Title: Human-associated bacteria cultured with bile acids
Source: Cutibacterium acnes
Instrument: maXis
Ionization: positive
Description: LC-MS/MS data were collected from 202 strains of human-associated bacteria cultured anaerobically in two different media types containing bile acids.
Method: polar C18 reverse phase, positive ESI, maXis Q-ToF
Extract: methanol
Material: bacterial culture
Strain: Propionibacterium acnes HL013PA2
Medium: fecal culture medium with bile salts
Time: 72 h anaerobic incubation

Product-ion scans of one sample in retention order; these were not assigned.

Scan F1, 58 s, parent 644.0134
high (> 50 %) at m/z 641.343.
mid (15–50 %) at m/z 642.340, 290.120, 136.060, 644.006, 210.111, 152.059, 86.061, 254.100, 272.116, 364.164, 578.175, 188.117, 244.169, 246.131, 155.078, 171.075, 112.050.

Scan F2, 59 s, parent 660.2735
high (> 50 %) at m/z 246.134.
mid (15–50 %) at m/z 97.028, 200.127, 228.122.
low (≤ 15 %) at m/z 378.177, 115.041, 264.146, 247.140, 210.112, 218.137, 133.051, 144.102, 211.066, 248.140, 396.188, 642.253, 360.167, 341.162.

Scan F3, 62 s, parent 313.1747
high (> 50 %) at m/z 175.118, 84.044, 127.082, 249.149, 141.106, 158.098, 294.189, 140.076, 155.080.
mid (15–50 %) at m/z 255.149, 115.087, 185.090, 86.097, 253.138, 281.151, 84.079, 295.143, 178.059.

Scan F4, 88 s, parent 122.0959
high (> 50 %) at m/z 79.053, 105.070, 103.053, 77.038.
mid (15–50 %) at m/z 105.043, 80.055, 106.072.
low (≤ 15 %) at m/z 95.047, 104.057, 91.050, 109.050, 81.033, 91.032, 77.002, 78.985, 120.078, 100.967, 78.032.

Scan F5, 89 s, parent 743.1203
high (> 50 %) at m/z 622.029.
mid (15–50 %) at m/z 105.069, 623.024.
low (≤ 15 %) at m/z 122.096, 123.099, 624.022, 591.245, 357.116, 622.961, 688.966, 558.019, 508.944, 311.080, 415.979, 442.521, 554.558, 664.055, 741.442.

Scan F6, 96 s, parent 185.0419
high (> 50 %) at m/z 97.968, 113.963.
mid (15–50 %) at m/z 131.975, 100.934, 136.952, 98.969, 118.943, 103.058.
low (≤ 15 %) at m/z 84.958, 108.069, 119.942, 138.963, 135.949, 110.072, 109.074, 172.966, 165.015, 91.056.

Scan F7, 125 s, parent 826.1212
high (> 50 %) at m/z 622.028.
mid (15–50 %) at m/z 188.070, 205.097.
low (≤ 15 %) at m/z 623.034, 189.076, 624.031, 159.092, 234.107, 481.040, 280.115, 542.925, 488.589, 585.505, 470.244, 544.205, 755.631, 376.093, 85.029.

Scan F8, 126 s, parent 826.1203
high (> 50 %) at m/z 622.029.
mid (15–50 %) at m/z 188.070.
low (≤ 15 %) at m/z 623.034, 205.095, 189.075, 540.008.

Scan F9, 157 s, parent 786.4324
high (> 50 %) at m/z 245.112, 136.074.
mid (15–50 %) at m/z 86.095, 129.101, 786.437, 171.077, 424.254, 101.069, 300.188, 574.813, 197.134, 147.075, 414.196, 585.792, 784.381, 169.136, 120.083, 227.099.

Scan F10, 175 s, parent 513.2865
high (> 50 %) at m/z 245.111.
mid (15–50 %) at m/z 171.149, 342.193, 101.070, 86.097, 120.078, 246.115, 343.194, 84.043.
low (≤ 15 %) at m/z 455.262, 199.141, 99.047, 379.699, 355.166, 453.242, 456.275, 293.112, 241.004.

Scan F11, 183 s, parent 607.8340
high (> 50 %) at m/z 230.112.
mid (15–50 %) at m/z 136.077, 365.224, 337.225, 185.162.
low (≤ 15 %) at m/z 133.060, 213.160, 211.147, 183.147, 231.117, 86.095, 120.080, 594.339, 388.180, 592.370, 216.126, 308.009, 214.159.

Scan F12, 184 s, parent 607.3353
high (> 50 %) at m/z 230.113.
mid (15–50 %) at m/z 337.224, 365.218, 213.159.
low (≤ 15 %) at m/z 136.076, 183.149, 213.087, 155.080, 231.115, 185.164, 338.225, 376.224, 245.129, 217.135, 399.204, 211.144, 86.098, 252.133.
